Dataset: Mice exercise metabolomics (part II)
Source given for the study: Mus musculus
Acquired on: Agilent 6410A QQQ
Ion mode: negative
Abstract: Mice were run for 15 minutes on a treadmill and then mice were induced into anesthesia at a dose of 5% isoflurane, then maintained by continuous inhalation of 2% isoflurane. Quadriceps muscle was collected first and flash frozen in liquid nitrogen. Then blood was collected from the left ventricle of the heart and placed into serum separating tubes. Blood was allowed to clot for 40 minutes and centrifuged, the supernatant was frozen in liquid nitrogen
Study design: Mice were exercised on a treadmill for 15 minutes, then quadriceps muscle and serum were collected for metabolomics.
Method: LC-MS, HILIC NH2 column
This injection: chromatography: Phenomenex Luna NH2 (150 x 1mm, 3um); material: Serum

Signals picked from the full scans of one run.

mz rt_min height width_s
185.157 8.47 7.4e2 62
180.995 8.49 1.6e3 26
280.987 8.49 1.2e3 35
265.033 8.49 1.1e3 31
325.025 8.49 9.1e2 25
121.032 8.51 1.7e3 24
244.986 8.51 8.6e2 10
235.000 8.52 8.3e2 15
224.166 8.52 7.1e2 31
155.950 8.52 6.9e2 28
230.917 8.54 1.1e3 6
330.920 8.54 7.7e2 53
444.971 8.54 7.4e2 13
194.984 8.54 7.4e2 6
234.006 8.54 7.0e2 26
263.055 8.56 1.7e3 33
233.045 8.56 1.2e3 9
174.060 8.56 8.7e2 21
289.075 8.56 7.0e2 21
330.083 8.56 6.8e2 21
1041.040 8.56 6.8e2 109
326.031 8.57 9.1e2 23
269.248 8.57 7.5e2 10
326.033 8.59 1.0e3 31
261.135 8.59 1.0e3 10
210.934 8.59 9.6e2 8
186.975 8.59 6.9e2 45
192.070 8.61 7.2e2 11
286.915 8.61 6.9e2 13
174.957 8.62 8.4e2 31
142.024 8.62 7.7e2 13
241.219 8.66 1.2e3 57
233.047 8.66 9.5e2 5
172.833 8.66 8.9e2 17
594.960 8.66 8.4e2 9
280.989 8.67 1.1e3 29
194.989 8.67 8.5e2 8
255.824 8.69 1.1e3 25
194.941 8.71 1.2e3 13
269.252 8.71 7.1e2 13
